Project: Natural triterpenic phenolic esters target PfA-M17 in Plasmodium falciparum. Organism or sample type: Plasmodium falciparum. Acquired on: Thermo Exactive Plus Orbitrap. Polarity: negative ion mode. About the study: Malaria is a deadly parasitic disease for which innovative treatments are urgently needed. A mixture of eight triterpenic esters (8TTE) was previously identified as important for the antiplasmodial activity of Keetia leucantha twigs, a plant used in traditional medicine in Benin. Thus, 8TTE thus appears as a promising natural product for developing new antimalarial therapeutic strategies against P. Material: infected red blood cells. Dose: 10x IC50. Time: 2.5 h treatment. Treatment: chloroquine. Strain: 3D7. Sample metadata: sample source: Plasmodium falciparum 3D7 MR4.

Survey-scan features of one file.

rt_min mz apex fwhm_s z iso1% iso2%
18.01 511.338 1.9e6 4 1 25 -
18.01 466.328 1.3e6 4 1 27 -
18.01 511.374 7.5e5 4 1 36 -
18.02 268.191 4.7e6 6 1 18 -
18.02 328.212 3.0e6 6 1 20 -
18.02 553.458 2.7e6 6 1 33 6
18.02 508.411 1.5e6 6 1 30 -
18.02 498.435 1.0e6 10 1 18 -
18.02 345.239 5.1e5 10 - - -
18.03 471.307 3.5e6 5 1 27 4
18.03 471.343 3.4e6 4 1 26 5
18.03 356.244 1.3e6 6 1 21 -
18.03 447.297 6.5e5 6 1 27 -
18.04 312.181 4.7e6 6 1 16 -
18.04 457.327 1.4e6 11 1 25 -
18.04 388.270 5.3e5 5 - - -
18.05 316.212 4.2e6 6 1 18 -
18.05 264.137 1.2e6 6 - - -
18.05 452.312 6.9e5 5 - - -
18.05 275.186 5.0e5 6 - - -
18.06 286.202 2.8e6 6 1 14 -
18.06 565.457 2.4e6 5 1 34 -
18.06 368.243 4.9e5 6 - - -
18.07 381.275 4.6e5 16 - - -
18.07 399.358 1.5e6 6 1 27 -
18.07 453.442 5.7e5 5 1 34 -
18.07 301.176 5.4e5 6 - - -
18.09 507.343 3.9e6 5 1 29 5
18.09 495.343 1.8e6 14 1 28 -
18.10 450.297 4.5e6 5 1 26 4
18.10 469.291 2.2e6 6 1 25 -
18.10 439.317 1.6e6 5 1 27 -
18.10 539.333 8.0e5 8 1 33 -
18.10 459.307 7.7e5 10 - - -
18.10 400.233 5.8e5 10 - - -
18.10 585.411 5.3e5 4 1 31 -
18.10 522.354 5.2e5 24 1 31 -
18.11 525.354 2.7e6 7 1 29 -
18.11 253.192 1.6e6 7 1 15 -
18.11 480.343 8.2e5 6 - - -
18.11 284.150 8.1e5 6 - - -
18.11 483.307 7.5e5 17 1 25 -
18.11 465.296 7.3e5 4 1 23 -
18.11 331.172 6.6e5 9 - - -
18.11 497.323 5.7e5 8 - - -
18.11 500.305 5.5e5 9 - - -
18.12 556.359 5.8e5 8 1 35 -
18.13 434.302 2.5e6 6 1 28 -
18.13 300.181 2.4e6 7 1 16 -
18.13 308.147 1.4e6 7 1 14 -
18.13 262.121 1.1e6 7 1 13 28
18.13 513.354 7.6e5 20 1 27 -
18.13 413.350 5.8e5 6 - - -
18.13 472.290 5.2e5 5 1 32 -
18.14 467.311 4.3e6 6 1 24 4
18.14 511.411 4.1e6 7 1 33 5
18.14 475.278 3.8e6 6 1 26 4
18.14 499.302 1.8e6 9 - - -
18.14 540.364 1.8e6 7 1 29 -
18.14 424.090 1.2e6 9 - - -
18.14 261.170 8.5e5 7 1 14 -
18.14 454.326 6.5e5 8 - - -
18.14 524.370 5.9e5 30 - - -
18.15 473.322 2.9e6 15 1 28 -
18.15 523.338 2.1e6 10 1 32 -
18.15 287.197 1.7e6 7 - - -
18.15 310.165 1.1e6 6 1 21 -
18.16 484.338 1.7e6 7 1 33 6
18.16 443.312 1.5e6 6 1 26 -
18.16 284.251 1.1e6 5 1 17 -
18.16 526.385 1.0e6 16 - - -
18.16 284.267 1.0e6 7 - - -
18.17 471.307 3.0e6 6 1 29 -
18.17 569.525 2.3e6 6 1 39 7
18.17 332.169 1.4e6 9 - - -
18.17 284.252 9.2e5 6 - - -
18.17 256.228 8.0e5 6 1 20 -
18.18 529.349 3.3e6 6 1 30 6
18.18 470.323 1.3e6 9 - - -
18.19 441.297 4.8e5 28 1 25 -
18.19 553.349 4.8e5 5 - - -
18.19 346.186 4.6e5 9 - - -
18.20 317.207 3.1e6 7 1 15 -
18.20 362.218 7.2e5 6 1 22 -
18.20 542.453 4.5e5 5 1 29 -
18.21 282.244 1.3e6 6 1 15 -
18.21 274.166 1.2e6 10 1 16 -
18.21 509.432 5.1e5 4 1 34 -
18.22 401.338 1.6e6 11 1 24 -
18.22 303.192 1.1e6 6 1 18 -
18.22 284.187 2.8e6 10 - - -
18.22 255.171 1.8e6 7 1 13 -
18.22 555.328 8.6e5 4 1 29 -
18.22 527.442 8.3e5 7 1 32 -
18.24 499.448 1.1e6 6 1 32 -
18.25 593.380 1.0e6 4 1 36 -
18.25 359.291 4.5e5 11 - - -
18.26 441.333 3.2e6 6 1 27 -
18.26 483.343 2.1e6 4 1 27 -
18.26 367.296 9.8e5 6 1 26 -
18.26 525.427 7.1e5 6 1 25 -
18.26 537.354 6.0e5 16 1 27 -
18.26 529.421 5.6e5 10 1 31 -
18.26 512.370 5.3e5 12 - - -
18.27 455.349 2.1e6 4 1 28 -
18.27 481.328 1.4e6 4 1 21 -
18.27 509.359 1.0e6 6 - - -
18.27 487.338 8.4e5 5 1 26 -
18.27 498.354 4.4e5 6 - - -
18.28 304.176 4.2e6 6 1 14 5
18.28 451.317 3.7e6 4 1 24 -
18.28 286.202 3.5e6 7 1 15 -
18.28 328.285 1.1e6 6 1 20 -
18.28 497.359 1.1e6 12 1 29 -
18.28 453.442 1.0e6 7 1 31 -
18.28 511.374 9.4e5 6 1 26 -
18.28 482.359 7.4e5 6 1 26 -
18.28 399.286 5.4e5 5 - - -
18.28 538.385 5.2e5 9 1 33 -
18.28 326.214 4.7e5 7 - - -
18.28 507.379 4.5e5 4 - - -
18.29 301.213 1.5e6 19 - - -
18.29 327.265 1.2e6 5 1 21 -
18.29 412.270 9.5e5 4 1 26 -
18.29 493.364 9.0e5 5 1 29 -
18.29 479.385 7.2e5 4 1 32 -
18.30 481.364 1.3e6 5 1 26 15
18.30 468.344 1.2e6 8 1 29 -
18.30 482.323 1.0e6 4 1 26 -
18.30 425.338 8.1e5 7 1 29 -
18.30 267.124 5.6e5 4 - - -
18.30 356.280 5.3e5 6 - - -
18.30 260.165 4.8e5 4 - - -
18.30 491.349 4.4e5 7 - - -
18.31 421.307 2.0e6 6 1 28 -
18.31 365.244 1.4e6 4 1 19 -
18.31 284.150 1.3e6 7 1 16 -
18.31 286.238 1.3e6 7 1 17 -
18.31 260.150 1.2e6 9 1 13 -
18.31 285.181 9.1e5 7 - - -
18.31 526.422 7.9e5 4 1 32 -
18.31 354.264 7.4e5 6 - - -
18.31 372.902 5.5e5 176 - - -
18.31 481.400 5.1e5 6 1 34 -
18.31 338.233 4.7e5 6 - - -
18.31 423.322 4.6e5 7 - - -
18.31 313.177 4.5e5 4 - - -
18.32 468.307 3.1e6 4 1 24 -
18.32 506.359 1.2e6 4 1 33 -
18.32 342.301 5.7e5 6 - - -
18.32 340.249 5.5e5 6 - - -
18.33 536.370 1.3e6 5 1 26 -
18.33 452.313 1.1e6 5 1 21 -
18.33 368.316 9.7e5 6 1 26 -
18.33 383.255 6.9e5 5 - - -
18.33 277.132 6.3e5 4 - - -
18.33 411.322 6.3e5 7 1 30 -
18.34 293.187 6.6e5 5 - - -
18.34 345.275 6.4e5 22 - - -
18.35 469.292 1.0e6 4 1 24 -
18.35 345.195 4.5e5 4 - - -
18.36 437.302 4.3e6 9 1 28 -
18.36 251.176 2.4e6 5 1 15 -
18.36 438.286 2.0e6 4 1 25 -
18.36 283.155 8.0e5 10 - - -
18.36 493.328 6.5e5 19 1 31 -
18.36 573.695 4.6e5 5 2 65 -
18.37 298.166 2.5e6 5 1 17 -
18.38 296.223 1.4e6 6 1 18 -
18.38 937.239 1.3e6 6 1 56 15
18.38 454.281 1.2e6 5 1 27 -
18.38 373.234 1.0e6 10 1 19 -
18.38 457.401 8.6e5 7 1 29 -
18.38 509.323 7.4e5 6 1 34 -
18.38 440.301 6.0e5 6 1 23 -
18.38 299.197 6.0e5 13 - - -
18.39 311.197 2.2e6 6 1 15 -
18.39 468.116 1.3e6 8 2 50 -
18.39 556.359 5.1e5 6 1 31 -
18.39 332.223 4.8e5 5 - - -
18.40 456.296 1.3e6 7 1 25 -
18.40 481.328 1.3e6 7 1 26 -
18.40 526.338 7.3e5 5 1 29 -
18.41 528.353 3.4e6 4 1 27 4
18.41 523.338 2.2e6 5 1 29 -
18.41 266.139 2.0e6 5 1 15 -
18.41 612.422 5.2e5 7 - - -
18.42 595.396 1.2e6 5 1 35 -
18.42 472.327 4.6e5 5 - - -
18.43 369.312 1.3e6 7 1 23 -
18.44 469.328 3.7e6 5 1 28 -
18.44 428.312 1.5e6 13 1 27 -
18.44 527.369 1.4e6 7 1 29 -
18.44 541.385 1.3e6 5 1 28 12
18.44 334.179 1.3e6 6 1 19 34
18.44 453.333 9.4e5 6 1 25 -
18.44 298.193 7.8e5 5 - - -
18.44 553.385 6.6e5 6 1 32 -
18.44 567.401 5.9e5 5 1 32 -
18.44 384.275 5.4e5 4 - - -
18.44 708.552 4.4e5 5 1 48 -
18.44 404.226 4.4e5 6 - - -
18.45 314.197 4.6e6 10 1 16 -
18.45 368.244 1.2e6 4 1 23 -
18.45 471.343 1.2e6 7 1 29 -
18.45 526.385 1.1e6 9 - - -
18.45 485.359 7.7e5 5 1 27 -
18.45 337.286 5.9e5 7 - - -
18.45 298.211 5.6e5 3 - - -
18.45 401.301 4.5e5 6 - - -
18.46 598.442 7.9e5 4 1 34 -
18.46 304.193 7.8e5 5 - - -
18.46 542.380 4.7e5 6 1 33 -
18.47 344.244 2.1e6 7 1 20 -
18.47 545.380 7.9e5 8 1 27 -
18.47 335.210 5.8e5 6 - - -
18.47 542.417 4.3e5 5 - - -
18.48 557.380 8.7e5 5 1 31 -
18.48 360.292 5.7e5 5 - - -
18.48 601.406 4.7e5 7 1 34 -
18.49 298.274 4.4e6 6 1 19 -
18.49 294.243 7.0e5 8 1 19 -
18.50 395.291 3.4e6 7 1 25 -
18.50 318.191 5.1e5 6 - - -
18.51 409.307 8.9e5 7 1 24 -
18.51 485.323 7.3e5 6 1 30 -
18.51 319.215 6.3e5 6 - - -
18.51 283.238 5.3e5 6 - - -
18.52 356.207 4.1e6 6 1 19 -
18.52 285.181 7.1e5 6 - - -
18.52 551.370 5.9e5 4 1 32 -
18.53 469.364 9.0e5 14 1 29 -
18.54 525.390 1.9e6 5 1 30 -
18.54 581.416 1.5e6 7 1 32 -
18.55 567.473 2.7e6 6 1 33 6
18.55 511.374 2.5e6 5 1 28 -
18.55 510.390 1.9e6 7 1 32 -
18.55 539.369 1.5e6 6 1 26 -
18.55 572.411 1.1e6 4 - - -
18.55 495.343 1.1e6 20 - - -
18.55 425.338 1.0e6 10 1 31 -
18.55 424.306 1.0e6 5 1 27 -
18.55 345.239 1.0e6 19 - - -
18.55 442.317 6.2e5 6 1 31 -
18.55 253.168 6.0e5 4 - - -
18.55 493.364 5.7e5 7 1 30 -
18.55 331.239 5.6e5 5 1 32 -
18.55 510.343 5.1e5 9 - - -
18.55 512.369 4.4e5 13 - - -
18.56 573.407 4.2e6 4 1 34 7
18.56 318.183 3.6e6 5 1 18 32
18.56 370.259 2.2e6 6 1 22 -
18.56 565.421 1.9e6 4 1 33 -
18.56 492.333 1.6e6 7 1 30 -
18.56 583.468 8.4e5 6 1 33 -
18.56 506.359 6.0e5 4 1 35 -
18.56 379.296 5.3e5 6 1 24 -
18.56 498.343 5.0e5 4 - - -
18.56 409.343 4.5e5 10 1 30 -
18.56 482.348 4.3e5 4 - - -
18.58 523.374 3.3e6 4 1 31 -
18.60 266.176 3.2e6 10 1 18 -
18.60 386.327 9.5e5 7 1 24 -
18.61 284.150 1.9e6 6 1 15 -
18.61 453.369 9.5e5 7 1 26 -
18.62 362.218 1.5e6 13 1 22 -
18.62 567.437 8.8e5 8 1 32 -
18.62 655.490 4.8e5 4 - - -
18.62 299.149 4.4e5 9 - - -
18.63 376.233 1.0e6 6 1 18 -
18.64 329.244 4.6e6 6 1 18 -
18.64 312.218 3.4e6 7 1 19 -
18.64 330.192 3.0e6 7 1 18 -
18.64 529.349 1.6e6 13 1 28 -
18.64 269.187 1.4e6 6 1 14 -
18.64 299.197 9.2e5 9 - - -
18.64 382.307 8.4e5 6 1 24 -
18.64 357.312 8.3e5 8 1 23 -
18.64 352.189 8.1e5 6 - - -
18.64 338.174 6.7e5 7 - - -
18.64 417.333 5.0e5 6 - - -
18.64 512.322 5.0e5 4 - - -
18.65 346.240 2.0e6 5 1 17 -
18.65 294.207 1.6e6 4 1 20 14
18.65 522.354 5.2e5 12 - - -
18.65 526.338 4.8e5 5 - - -
18.65 269.223 4.3e5 4 - - -
18.66 328.176 1.7e6 11 1 16 -
18.66 497.396 1.0e6 4 1 33 -
18.66 264.160 9.9e5 5 - - -
18.66 292.155 6.3e5 5 - - -
18.66 354.301 4.7e5 6 - - -
18.66 497.432 1.6e6 4 1 35 -
18.66 267.160 1.4e6 7 1 16 -
18.66 291.171 1.4e6 4 - - -
18.66 305.187 9.8e5 6 - - -
18.66 310.165 8.9e5 12 - - -
18.66 439.317 8.6e5 5 1 31 -
18.66 345.280 6.9e5 8 - - -
18.66 513.390 5.2e5 6 - - -
18.67 328.285 4.0e6 4 1 20 -
18.67 531.401 2.1e6 4 1 32 -
18.67 456.296 1.8e6 4 1 28 -
18.67 353.048 1.2e6 4 1 24 -
18.67 413.302 1.1e6 6 1 23 -
18.67 251.176 5.8e5 7 - - -
18.67 331.223 5.2e5 19 - - -
18.68 531.437 3.6e6 4 1 30 -
18.68 474.354 1.3e6 6 1 24 -
18.68 545.380 1.1e6 4 1 31 -
18.68 475.338 9.4e5 6 1 28 -
18.68 589.479 6.9e5 4 - - -
18.68 434.312 6.1e5 3 - - -
18.68 614.474 5.7e5 4 - - -
18.68 279.160 5.0e5 5 - - -
18.68 501.354 4.9e5 7 - - -
18.69 282.147 4.7e6 4 1 12 34
18.69 334.223 3.8e6 6 1 16 -
18.69 252.160 1.8e6 17 1 17 -
18.69 390.286 1.7e6 4 1 28 -
18.69 294.218 1.3e6 4 1 17 -
18.69 374.254 6.0e5 6 - - -
18.69 547.432 5.4e5 4 - - -
18.70 272.150 1.7e6 6 1 15 -
18.70 292.176 1.4e6 6 - - -
18.70 453.333 7.2e5 6 - - -
18.70 536.370 5.5e5 8 1 42 -
18.70 542.380 4.3e5 8 - - -
18.71 470.323 2.2e6 4 1 27 -
18.71 523.374 2.0e6 5 1 25 -
18.71 467.312 1.7e6 5 1 28 -
18.71 484.339 8.8e5 6 1 30 -
18.71 515.369 8.0e5 6 - - -
18.71 525.390 7.3e5 5 - - -
18.71 346.184 6.6e5 6 - - -
18.71 556.395 5.6e5 5 - - -
18.71 545.453 5.2e5 6 1 35 -
18.71 578.453 4.5e5 4 - - -
18.72 481.328 3.8e6 3 1 28 -
18.72 357.275 2.2e6 6 1 19 -
18.72 304.176 1.4e6 6 1 18 -
18.72 521.359 1.0e6 6 1 29 -
18.72 489.354 8.0e5 7 1 26 -
18.72 464.312 6.2e5 4 - - -
18.72 350.233 5.3e5 6 - - -
18.73 557.380 1.9e6 6 1 35 -
18.73 580.468 7.4e5 6 1 39 -
18.73 551.369 6.6e5 9 - - -
18.73 306.182 4.6e5 7 - - -
18.74 537.354 4.3e6 4 1 30 -
18.74 346.223 3.5e6 6 1 22 -
18.74 330.228 2.5e6 7 1 16 -
18.74 519.343 2.4e6 4 1 27 -
18.74 297.170 1.6e6 6 1 17 -
18.74 498.354 1.0e6 5 1 32 -
18.74 325.213 9.5e5 22 - - -
18.74 303.192 6.7e5 10 - - -
18.74 609.411 5.6e5 5 - - -
18.74 254.212 4.9e5 6 - - -
18.74 255.160 4.7e5 10 - - -
18.75 358.204 1.1e6 10 1 33 -
18.75 341.208 8.4e5 7 - - -
18.75 577.385 8.1e5 6 - - -
18.75 266.212 5.4e5 7 - - -
18.75 472.150 5.0e5 4 - - -
18.75 567.364 4.9e5 6 - - -
18.75 599.390 4.8e5 7 - - -
18.75 293.164 4.5e5 13 - - -
18.76 257.187 2.7e6 6 1 16 -
18.76 575.369 2.2e6 4 1 35 -
18.76 554.380 1.7e6 5 1 32 -
18.76 579.401 1.2e6 7 1 31 -
18.76 505.328 7.9e5 7 1 31 -
18.76 594.411 6.0e5 7 1 37 44
18.76 314.152 5.8e5 6 - - -
18.76 373.140 5.0e5 5 - - -
18.76 457.401 4.6e5 7 - - -
18.77 613.406 2.2e6 5 1 34 -
18.77 451.354 1.8e6 6 1 27 -
18.77 402.210 1.4e6 7 1 15 -
18.77 538.385 1.0e6 8 1 36 -
18.77 468.116 9.5e5 7 2 58 -
18.77 592.395 5.4e5 5 - - -
18.78 301.212 3.2e6 6 1 17 -
18.78 937.240 1.7e6 7 1 55 17
18.78 636.495 7.0e5 8 1 44 -
18.79 596.427 1.3e6 6 1 31 -
18.79 610.405 8.3e5 6 1 37 -
18.79 290.197 6.2e5 7 - - -
18.79 401.214 6.0e5 6 - - -
18.79 468.344 5.0e5 9 - - -
18.79 568.395 5.0e5 7 - - -
18.79 321.218 4.5e5 6 - - -
18.80 328.285 3.8e6 6 1 21 -
18.80 420.275 3.6e6 4 1 27 -
18.80 271.202 9.2e5 19 - - -
18.80 479.385 8.9e5 5 1 33 -
18.80 607.396 5.7e5 7 - - -
18.80 277.168 4.6e5 5 - - -
18.80 399.358 4.5e5 12 - - -
